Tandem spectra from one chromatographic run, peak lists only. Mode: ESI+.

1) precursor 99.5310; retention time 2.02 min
97.0252 (int. 898)
97.0074 (int. 1000)
88.0239 (int. 797)
87.8654 (int. 696)
82.0118 (int. 928)

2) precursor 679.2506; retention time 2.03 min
624.5573 (int. 78)
591.0627 (int. 59)
529.6990 (int. 58)
520.9589 (int. 65)
511.9316 (int. 66)
368.1582 (int. 66)
366.1424 (int. 444)
365.1367 (int. 1000)
364.8126 (int. 59)
358.2049 (int. 101)
341.1634 (int. 60)
338.1111 (int. 156)
337.1045 (int. 587)
337.0264 (int. 69)
253.0406 (int. 58)
195.8242 (int. 77)
149.0603 (int. 61)
141.1008 (int. 66)

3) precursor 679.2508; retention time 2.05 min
619.5637 (int. 67)
612.9501 (int. 56)
609.5583 (int. 85)
581.1042 (int. 83)
571.5012 (int. 52)
505.2776 (int. 50)
470.0365 (int. 49)
421.1244 (int. 74)
374.1602 (int. 50)
366.1392 (int. 292)
365.1343 (int. 1000)
364.9226 (int. 50)
339.1123 (int. 59)
338.1044 (int. 82)
337.1062 (int. 553)
220.1014 (int. 59)
199.2529 (int. 50)
199.0677 (int. 50)

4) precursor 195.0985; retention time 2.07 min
192.0338 (int. 675)
184.0461 (int. 974)
180.9787 (int. 741)
177.0022 (int. 468)
176.9836 (int. 779)
176.1066 (int. 611)
175.8218 (int. 546)
170.9940 (int. 675)
170.9758 (int. 390)
162.0840 (int. 662)
155.0716 (int. 571)
154.9404 (int. 624)
150.0912 (int. 468)
133.0820 (int. 546)
129.9493 (int. 1000)
115.0072 (int. 741)
108.0352 (int. 831)
105.0325 (int. 766)

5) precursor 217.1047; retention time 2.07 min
217.1030 (int. 782)
215.0263 (int. 442)
212.9544 (int. 552)
207.0567 (int. 339)
206.9395 (int. 333)
204.0467 (int. 424)
197.0126 (int. 321)
195.0466 (int. 442)
194.9449 (int. 352)
193.0686 (int. 309)
183.1409 (int. 303)
160.9969 (int. 382)
157.0212 (int. 333)
125.9865 (int. 333)
106.0347 (int. 339)
105.0336 (int. 1000)
99.1160 (int. 315)
91.0603 (int. 339)

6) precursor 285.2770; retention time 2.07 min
280.0244 (int. 833)
275.0793 (int. 578)
261.1534 (int. 956)
258.0972 (int. 855)
257.0921 (int. 633)
256.0847 (int. 645)
247.2296 (int. 656)
244.2377 (int. 667)
233.2316 (int. 778)
207.0997 (int. 733)
191.0900 (int. 689)
185.1509 (int. 578)
163.0701 (int. 667)
160.9923 (int. 678)
152.0658 (int. 922)
149.0578 (int. 1000)
109.0622 (int. 567)
84.9619 (int. 689)

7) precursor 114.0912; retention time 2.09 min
114.0930 (int. 1000)
111.0379 (int. 179)
97.0642 (int. 162)

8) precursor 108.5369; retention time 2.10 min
101.0273 (int. 521)
97.0270 (int. 1000)
96.8958 (int. 350)
95.0319 (int. 103)
88.0239 (int. 658)

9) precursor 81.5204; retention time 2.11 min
79.4714 (int. 292)
79.0184 (int. 1000)

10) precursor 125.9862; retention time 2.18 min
123.0404 (int. 714)
116.9664 (int. 675)
111.1280 (int. 1000)
110.0095 (int. 195)
97.9870 (int. 584)

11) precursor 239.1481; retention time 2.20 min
239.1499 (int. 1000)
227.1656 (int. 111)
210.0717 (int. 111)
195.1293 (int. 111)
195.0460 (int. 129)
181.0510 (int. 104)
177.1109 (int. 252)
172.0983 (int. 113)
164.0761 (int. 151)
163.0750 (int. 616)
151.0961 (int. 111)
135.0888 (int. 115)
133.0853 (int. 499)
125.0932 (int. 130)
108.0332 (int. 103)
105.0334 (int. 254)
89.0596 (int. 471)
84.0590 (int. 125)

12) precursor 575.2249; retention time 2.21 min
513.0613 (int. 150)
485.6866 (int. 169)
405.6510 (int. 147)
398.0824 (int. 135)
384.0935 (int. 154)
366.1382 (int. 154)
365.2190 (int. 181)
365.1363 (int. 404)
338.1150 (int. 211)
337.1035 (int. 1000)
324.1005 (int. 169)
261.1083 (int. 431)
251.9790 (int. 135)
233.0801 (int. 191)
215.0573 (int. 157)
183.0630 (int. 243)
150.0669 (int. 135)
146.0559 (int. 145)

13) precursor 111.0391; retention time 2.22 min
102.0370 (int. 466)
99.0091 (int. 426)
97.0277 (int. 585)
96.0074 (int. 261)
88.0217 (int. 1000)
87.0019 (int. 352)
86.0190 (int. 386)
79.0148 (int. 278)

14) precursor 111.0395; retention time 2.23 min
111.0420 (int. 437)
109.0274 (int. 913)
99.0124 (int. 468)
98.0382 (int. 103)
97.0279 (int. 1000)
90.0028 (int. 476)
88.0214 (int. 405)
87.0046 (int. 516)
83.0812 (int. 341)
81.0943 (int. 71)
79.0360 (int. 143)
79.0165 (int. 397)
75.0487 (int. 611)

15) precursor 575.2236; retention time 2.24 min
497.1676 (int. 165)
475.1148 (int. 159)
449.0894 (int. 204)
427.0899 (int. 213)
411.0264 (int. 165)
405.9393 (int. 198)
366.1366 (int. 496)
365.1361 (int. 811)
345.1003 (int. 171)
338.1049 (int. 240)
337.1033 (int. 1000)
303.1293 (int. 177)
293.1108 (int. 159)
261.1100 (int. 640)
259.0212 (int. 165)
235.0875 (int. 198)
149.0627 (int. 297)
105.0351 (int. 180)

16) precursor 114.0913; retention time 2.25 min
114.0893 (int. 1000)
97.0622 (int. 158)
96.0814 (int. 135)
91.0015 (int. 132)
77.9808 (int. 15)

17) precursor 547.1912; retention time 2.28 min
545.2455 (int. 166)
544.8975 (int. 169)
508.4780 (int. 143)
492.1841 (int. 163)
459.0324 (int. 192)
436.9996 (int. 172)
429.4846 (int. 152)
401.0789 (int. 232)
388.0625 (int. 152)
384.0974 (int. 149)
349.0784 (int. 166)
338.1067 (int. 335)
337.1055 (int. 1000)
253.0974 (int. 140)
242.0180 (int. 175)
233.0814 (int. 289)
224.0419 (int. 203)
167.9400 (int. 186)

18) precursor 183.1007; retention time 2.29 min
183.1016 (int. 1000)
180.0384 (int. 168)
165.0917 (int. 562)
160.9721 (int. 165)
160.0703 (int. 163)
159.9709 (int. 221)
156.1120 (int. 190)
154.0951 (int. 178)
142.9620 (int. 228)
137.1008 (int. 183)
128.0479 (int. 160)
125.0590 (int. 426)
123.0815 (int. 326)
123.0623 (int. 165)
113.9631 (int. 188)
99.0427 (int. 163)
97.9680 (int. 336)
95.0886 (int. 160)

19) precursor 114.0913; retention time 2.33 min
114.0914 (int. 1000)
94.0441 (int. 198)

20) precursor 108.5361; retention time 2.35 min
101.0933 (int. 366)
97.0290 (int. 829)
91.0224 (int. 488)
79.0166 (int. 1000)

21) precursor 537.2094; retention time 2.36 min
531.1187 (int. 63)
398.0152 (int. 62)
386.0523 (int. 65)
383.0813 (int. 61)
365.2149 (int. 61)
365.1399 (int. 98)
340.1141 (int. 62)
339.2786 (int. 63)
338.1061 (int. 300)
337.1036 (int. 1000)
251.1120 (int. 61)
250.8946 (int. 67)
225.1073 (int. 200)
213.0213 (int. 73)
191.0737 (int. 68)
187.0904 (int. 63)
164.0823 (int. 64)
87.0529 (int. 73)

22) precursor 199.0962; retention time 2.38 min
196.0664 (int. 520)
189.1137 (int. 647)
183.0983 (int. 833)
181.1286 (int. 510)
181.0870 (int. 1000)
179.0449 (int. 627)
175.0214 (int. 480)
168.0844 (int. 676)
165.0898 (int. 569)
156.0288 (int. 647)
155.9841 (int. 480)
155.0172 (int. 774)
148.0498 (int. 618)
137.0610 (int. 716)
120.0594 (int. 520)
115.9859 (int. 588)
105.0321 (int. 490)
91.0508 (int. 843)

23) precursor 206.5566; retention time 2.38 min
204.0553 (int. 482)
195.0960 (int. 358)
195.0558 (int. 438)
187.0958 (int. 803)
184.9698 (int. 380)
182.0744 (int. 409)
171.0410 (int. 343)
163.9855 (int. 372)
158.0119 (int. 453)
153.0260 (int. 365)
147.9700 (int. 365)
132.9560 (int. 467)
106.0359 (int. 365)
105.9398 (int. 453)
105.0328 (int. 1000)
100.0704 (int. 350)
97.9929 (int. 460)
87.0436 (int. 518)

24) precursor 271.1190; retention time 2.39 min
271.1179 (int. 1000)
262.1023 (int. 111)
249.0663 (int. 111)
244.1066 (int. 155)
235.0906 (int. 111)
229.1139 (int. 183)
229.0783 (int. 166)
225.0132 (int. 130)
213.0126 (int. 107)
211.2086 (int. 107)
189.0727 (int. 160)
185.0591 (int. 115)
183.8224 (int. 124)
161.0126 (int. 124)
150.0840 (int. 122)
149.0604 (int. 120)
107.0477 (int. 107)
84.9583 (int. 111)

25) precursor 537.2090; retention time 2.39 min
528.6564 (int. 72)
509.0209 (int. 83)
467.8280 (int. 91)
455.1560 (int. 101)
371.0824 (int. 89)
365.1383 (int. 103)
341.1194 (int. 70)
338.1083 (int. 150)
337.1033 (int. 1000)
313.1033 (int. 69)
284.1754 (int. 70)
225.1123 (int. 78)
224.9894 (int. 87)
213.0184 (int. 82)
194.0671 (int. 75)
193.0437 (int. 83)
184.0759 (int. 74)
103.0417 (int. 114)

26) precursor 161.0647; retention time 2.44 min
161.0641 (int. 1000)
150.0534 (int. 43)
149.0578 (int. 40)
148.0582 (int. 46)
143.0726 (int. 66)
139.0498 (int. 178)
137.9843 (int. 50)
130.0445 (int. 46)
126.0427 (int. 88)
125.0621 (int. 60)
117.0363 (int. 52)
115.0754 (int. 48)
114.1156 (int. 42)
114.0910 (int. 44)
105.0371 (int. 54)
104.0268 (int. 48)
97.1014 (int. 42)
86.0983 (int. 40)

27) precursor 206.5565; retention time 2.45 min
204.0638 (int. 1000)
199.0705 (int. 747)
197.0112 (int. 873)
195.0495 (int. 958)
188.0667 (int. 789)
187.0441 (int. 845)
182.1844 (int. 676)
180.0065 (int. 789)
173.0934 (int. 761)
169.0937 (int. 831)
160.9848 (int. 704)
159.0207 (int. 803)
147.1223 (int. 789)
141.0961 (int. 930)
136.1083 (int. 747)
124.0249 (int. 958)
105.0324 (int. 774)
84.9564 (int. 774)

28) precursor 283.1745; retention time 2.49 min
271.0743 (int. 339)
266.1604 (int. 345)
257.0698 (int. 456)
255.0908 (int. 345)
255.0686 (int. 374)
236.0425 (int. 368)
205.0856 (int. 374)
193.0804 (int. 339)
181.1178 (int. 450)
178.1095 (int. 357)
164.0847 (int. 322)
142.0518 (int. 363)
140.0494 (int. 450)
133.0875 (int. 1000)
123.0447 (int. 339)
98.9913 (int. 357)
89.0603 (int. 339)
84.0426 (int. 327)

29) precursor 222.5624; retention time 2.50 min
220.0571 (int. 319)
211.0538 (int. 1000)
206.0709 (int. 279)
205.0419 (int. 274)
204.0647 (int. 402)
200.9797 (int. 314)
195.0237 (int. 314)
193.0408 (int. 358)
189.0479 (int. 314)
187.1147 (int. 279)
181.0081 (int. 274)
163.9345 (int. 373)
158.0568 (int. 294)
140.0494 (int. 284)
139.9694 (int. 319)
136.1120 (int. 471)
106.0379 (int. 265)
105.0357 (int. 279)

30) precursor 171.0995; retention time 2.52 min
171.1020 (int. 1000)
169.0447 (int. 195)
167.9994 (int. 198)
159.0684 (int. 182)
151.0799 (int. 201)
149.0652 (int. 159)
142.9800 (int. 208)
138.0007 (int. 175)
130.0129 (int. 156)
127.0758 (int. 182)
126.0446 (int. 149)
125.0377 (int. 198)
111.0400 (int. 179)
109.0628 (int. 175)
104.8620 (int. 185)
101.9829 (int. 159)
100.9515 (int. 159)
87.0439 (int. 237)

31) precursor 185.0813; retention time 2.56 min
185.0833 (int. 805)
176.9389 (int. 288)
169.0851 (int. 849)
163.1109 (int. 317)
162.0085 (int. 410)
155.0668 (int. 756)
154.0629 (int. 556)
153.0556 (int. 1000)
152.0414 (int. 371)
151.0737 (int. 278)
141.0939 (int. 317)
141.0537 (int. 268)
128.9857 (int. 327)
123.0787 (int. 673)
104.0290 (int. 298)
100.9395 (int. 415)
86.0928 (int. 273)
84.9611 (int. 273)

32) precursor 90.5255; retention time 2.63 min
90.5248 (int. 1000)
88.5264 (int. 287)
88.0253 (int. 357)
80.4636 (int. 94)
79.0184 (int. 269)

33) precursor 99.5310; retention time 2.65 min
97.9924 (int. 104)
97.0314 (int. 1000)
88.0250 (int. 797)
82.0298 (int. 132)
82.0172 (int. 313)
79.0148 (int. 308)
75.0108 (int. 423)

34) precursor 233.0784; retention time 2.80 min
233.0775 (int. 1000)
223.0816 (int. 131)
214.1420 (int. 171)
214.1019 (int. 117)
209.0542 (int. 139)
205.0960 (int. 104)
197.1235 (int. 107)
173.1047 (int. 86)
173.0802 (int. 122)
172.1272 (int. 86)
172.0975 (int. 542)
149.0553 (int. 109)
118.0569 (int. 110)
107.0497 (int. 110)
105.0354 (int. 174)
88.0462 (int. 99)
87.0423 (int. 112)
86.0964 (int. 85)

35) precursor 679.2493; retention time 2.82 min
632.3124 (int. 45)
617.2993 (int. 51)
566.7487 (int. 49)
564.2288 (int. 44)
524.5454 (int. 46)
368.1528 (int. 45)
367.1651 (int. 75)
367.1371 (int. 109)
366.1923 (int. 61)
366.1396 (int. 156)
365.1374 (int. 1000)
363.1683 (int. 45)
338.1018 (int. 105)
337.1042 (int. 446)
336.1691 (int. 47)
327.0637 (int. 48)
245.0338 (int. 47)
173.1284 (int. 48)

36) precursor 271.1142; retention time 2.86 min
271.1123 (int. 1000)
263.1785 (int. 264)
249.0668 (int. 273)
247.0280 (int. 335)
243.0927 (int. 256)
228.1226 (int. 242)
226.2137 (int. 238)
222.0704 (int. 273)
219.1410 (int. 242)
209.1219 (int. 282)
197.0616 (int. 344)
186.0910 (int. 242)
184.0786 (int. 313)
181.0484 (int. 247)
163.0309 (int. 251)
161.0606 (int. 247)
157.0139 (int. 247)
121.1030 (int. 273)

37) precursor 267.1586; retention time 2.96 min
267.1562 (int. 659)
251.1311 (int. 106)
250.1204 (int. 110)
249.1425 (int. 187)
249.1138 (int. 1000)
239.0306 (int. 105)
236.1224 (int. 108)
203.0656 (int. 118)
202.0695 (int. 96)
189.0896 (int. 120)
187.0764 (int. 220)
180.0574 (int. 97)
173.0963 (int. 97)
159.1237 (int. 98)
159.0801 (int. 151)
147.1153 (int. 112)
122.8598 (int. 127)
105.0332 (int. 121)

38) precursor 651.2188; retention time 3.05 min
587.7951 (int. 54)
501.2725 (int. 56)
498.2635 (int. 54)
483.3061 (int. 55)
415.0228 (int. 54)
411.1355 (int. 59)
407.2103 (int. 66)
366.1535 (int. 134)
339.1092 (int. 121)
338.1095 (int. 250)
337.1045 (int. 1000)
324.4013 (int. 59)
308.1547 (int. 54)
307.1548 (int. 81)
237.1681 (int. 58)
213.0764 (int. 59)
204.1263 (int. 64)
134.0886 (int. 66)

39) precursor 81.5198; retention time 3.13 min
79.0169 (int. 1000)

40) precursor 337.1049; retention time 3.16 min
337.1039 (int. 1000)
329.1906 (int. 59)
321.1475 (int. 62)
319.1823 (int. 91)
319.1092 (int. 80)
318.1959 (int. 69)
318.1190 (int. 59)
306.1209 (int. 73)
277.0964 (int. 56)
242.1142 (int. 58)
219.0058 (int. 57)
218.1001 (int. 60)
215.1013 (int. 55)
211.0649 (int. 62)
173.0073 (int. 62)
133.0845 (int. 58)
109.1023 (int. 68)
89.0604 (int. 62)

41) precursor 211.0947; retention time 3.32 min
211.0939 (int. 1000)
201.0836 (int. 47)
195.1219 (int. 63)
191.0845 (int. 50)
189.1355 (int. 49)
175.0344 (int. 48)
173.9367 (int. 46)
170.0879 (int. 49)
165.0693 (int. 45)
156.8345 (int. 55)
149.0588 (int. 430)
111.0546 (int. 61)
109.1028 (int. 49)
106.0373 (int. 77)
105.0335 (int. 110)
99.0289 (int. 50)
95.1191 (int. 48)
84.9546 (int. 45)

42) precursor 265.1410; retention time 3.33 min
265.1404 (int. 1000)
263.1331 (int. 101)
249.1488 (int. 134)
244.1321 (int. 89)
237.1037 (int. 89)
210.1033 (int. 89)
203.0907 (int. 93)
203.0709 (int. 105)
178.0539 (int. 97)
174.0606 (int. 88)
167.1106 (int. 91)
161.9904 (int. 104)
156.1058 (int. 102)
133.1050 (int. 88)
122.9874 (int. 104)
102.0912 (int. 91)
93.0710 (int. 94)
86.0208 (int. 93)

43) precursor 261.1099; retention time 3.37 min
261.1130 (int. 1000)
256.0127 (int. 78)
245.1366 (int. 140)
241.8202 (int. 83)
229.0694 (int. 91)
227.1555 (int. 86)
220.0838 (int. 83)
207.0683 (int. 93)
203.0393 (int. 91)
187.0741 (int. 76)
186.0313 (int. 104)
183.1346 (int. 118)
161.1362 (int. 93)
157.0537 (int. 81)
152.1566 (int. 100)
143.9944 (int. 80)
123.0845 (int. 98)
93.0365 (int. 76)

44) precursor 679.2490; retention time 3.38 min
546.6441 (int. 62)
520.9953 (int. 66)
367.1932 (int. 88)
367.1454 (int. 60)
366.2016 (int. 70)
366.1389 (int. 273)
365.1933 (int. 127)
365.1352 (int. 1000)
364.9304 (int. 64)
363.1816 (int. 61)
339.1111 (int. 64)
337.1065 (int. 915)
336.1947 (int. 113)
333.1287 (int. 81)
316.0937 (int. 60)
245.1708 (int. 64)
172.1087 (int. 64)
162.0714 (int. 58)

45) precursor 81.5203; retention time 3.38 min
79.0184 (int. 1000)

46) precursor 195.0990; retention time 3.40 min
184.0732 (int. 1000)
183.0146 (int. 833)
178.0831 (int. 803)
177.0896 (int. 833)
173.0620 (int. 757)
170.9707 (int. 954)
169.9584 (int. 818)
168.1437 (int. 757)
163.0321 (int. 757)
149.1064 (int. 803)
146.0535 (int. 984)
137.0889 (int. 667)
136.9307 (int. 757)
133.0890 (int. 954)
119.0854 (int. 848)
113.9404 (int. 636)
111.0400 (int. 909)
89.0534 (int. 667)

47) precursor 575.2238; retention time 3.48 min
381.0506 (int. 41)
367.1401 (int. 72)
366.1399 (int. 143)
365.1374 (int. 1000)
233.0778 (int. 109)
227.1266 (int. 44)

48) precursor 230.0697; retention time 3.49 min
230.0698 (int. 1000)
225.0638 (int. 83)
215.0249 (int. 161)
197.0124 (int. 148)
195.1386 (int. 134)
188.0324 (int. 88)
179.1086 (int. 78)
178.9999 (int. 107)
172.1018 (int. 99)
163.0323 (int. 73)
160.9920 (int. 175)
160.8536 (int. 82)
150.0617 (int. 116)
149.0603 (int. 243)
121.0329 (int. 72)
107.0888 (int. 80)
105.0334 (int. 217)
88.0779 (int. 90)

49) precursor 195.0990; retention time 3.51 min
195.0969 (int. 1000)
185.1185 (int. 218)
185.0779 (int. 158)
179.1380 (int. 120)
177.1530 (int. 149)
170.9759 (int. 193)
142.0447 (int. 158)
139.0794 (int. 130)
136.0735 (int. 161)
133.1004 (int. 149)
133.0500 (int. 152)
132.0337 (int. 152)
131.0941 (int. 190)
121.0373 (int. 142)
105.0371 (int. 130)
95.0843 (int. 152)
89.0622 (int. 218)
87.0436 (int. 199)

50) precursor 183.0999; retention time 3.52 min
183.1004 (int. 960)
172.0617 (int. 630)
168.0354 (int. 512)
165.1220 (int. 622)
165.0931 (int. 685)
159.0458 (int. 536)
150.0645 (int. 551)
150.0280 (int. 590)
148.0522 (int. 512)
143.9952 (int. 496)
141.9603 (int. 1000)
137.0961 (int. 842)
123.0792 (int. 701)
123.0426 (int. 583)
113.9676 (int. 527)
109.1001 (int. 748)
105.0361 (int. 496)
97.9697 (int. 748)

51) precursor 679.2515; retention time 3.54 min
642.2148 (int. 75)
604.0682 (int. 84)
590.6036 (int. 75)
498.1878 (int. 75)
490.2893 (int. 82)
455.2322 (int. 84)
441.1866 (int. 90)
370.6649 (int. 83)
367.2066 (int. 138)
366.1416 (int. 258)
365.2045 (int. 173)
365.1348 (int. 1000)
351.2088 (int. 128)
341.2552 (int. 75)
338.1097 (int. 158)
337.1031 (int. 581)
305.0918 (int. 78)
261.1085 (int. 77)

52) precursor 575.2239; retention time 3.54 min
568.0700 (int. 51)
554.1910 (int. 50)
524.1675 (int. 58)
404.1547 (int. 51)
377.1620 (int. 55)
367.1441 (int. 58)
366.1404 (int. 108)
365.2001 (int. 52)
365.1361 (int. 1000)
342.1887 (int. 52)
337.1023 (int. 269)
309.1369 (int. 52)
267.1197 (int. 53)
233.0759 (int. 141)
225.1682 (int. 58)
196.1304 (int. 53)
173.1300 (int. 62)
75.9401 (int. 57)

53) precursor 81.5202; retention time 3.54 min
79.0164 (int. 1000)

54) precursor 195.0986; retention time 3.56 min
195.0998 (int. 1000)
193.1071 (int. 149)
188.0624 (int. 114)
185.0833 (int. 169)
178.0565 (int. 127)
174.9924 (int. 221)
171.9626 (int. 214)
169.1144 (int. 117)
168.9774 (int. 114)
166.0977 (int. 117)
163.0143 (int. 153)
153.9457 (int. 195)
152.0462 (int. 260)
135.1150 (int. 214)
123.0845 (int. 172)
115.0925 (int. 179)
115.0093 (int. 234)
105.0351 (int. 159)

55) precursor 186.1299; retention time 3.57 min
181.9563 (int. 307)
181.1279 (int. 392)
167.1088 (int. 255)
164.1128 (int. 255)
163.1128 (int. 1000)
158.0869 (int. 255)
157.0786 (int. 363)
151.1038 (int. 283)
147.0331 (int. 278)
146.1008 (int. 241)
145.1029 (int. 245)
143.9930 (int. 349)
142.0518 (int. 288)
139.1149 (int. 264)
128.0322 (int. 278)
127.0886 (int. 358)
113.0201 (int. 297)
105.0321 (int. 311)

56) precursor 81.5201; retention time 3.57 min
79.0172 (int. 1000)

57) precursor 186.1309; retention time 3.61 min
186.1293 (int. 1000)
181.1325 (int. 312)
171.0435 (int. 251)
167.1063 (int. 227)
164.1204 (int. 526)
163.1183 (int. 668)
162.9991 (int. 247)
145.9358 (int. 239)
145.1032 (int. 275)
143.9967 (int. 227)
141.0866 (int. 239)
137.0540 (int. 251)
131.0873 (int. 251)
126.9771 (int. 235)
101.0233 (int. 223)
100.9913 (int. 227)
99.0604 (int. 215)
85.0261 (int. 251)

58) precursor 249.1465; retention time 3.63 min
249.1434 (int. 1000)
241.0849 (int. 260)
239.0948 (int. 232)
230.0723 (int. 236)
223.9913 (int. 228)
223.0580 (int. 240)
219.0673 (int. 215)
209.0355 (int. 224)
203.0313 (int. 240)
193.0740 (int. 256)
191.0845 (int. 309)
191.0213 (int. 224)
175.1134 (int. 228)
173.1012 (int. 232)
170.1061 (int. 228)
144.0684 (int. 224)
99.0428 (int. 256)
94.0653 (int. 281)

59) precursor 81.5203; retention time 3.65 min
79.0171 (int. 1000)

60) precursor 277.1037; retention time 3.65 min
275.1518 (int. 907)
259.0834 (int. 895)
247.1327 (int. 651)
241.1558 (int. 605)
235.0478 (int. 628)
234.1099 (int. 686)
233.1701 (int. 616)
232.1746 (int. 605)
209.0872 (int. 744)
201.0981 (int. 570)
184.0704 (int. 605)
165.0718 (int. 1000)
163.0295 (int. 814)
160.1081 (int. 628)
149.0238 (int. 639)
143.0607 (int. 628)
109.0979 (int. 570)
87.0454 (int. 639)

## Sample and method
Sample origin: Homo sapiens
Instrument: maXis (Bruker Daltonics maXis series)
Preparation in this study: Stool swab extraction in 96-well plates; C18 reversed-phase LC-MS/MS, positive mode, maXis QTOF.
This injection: material: human stool
Study: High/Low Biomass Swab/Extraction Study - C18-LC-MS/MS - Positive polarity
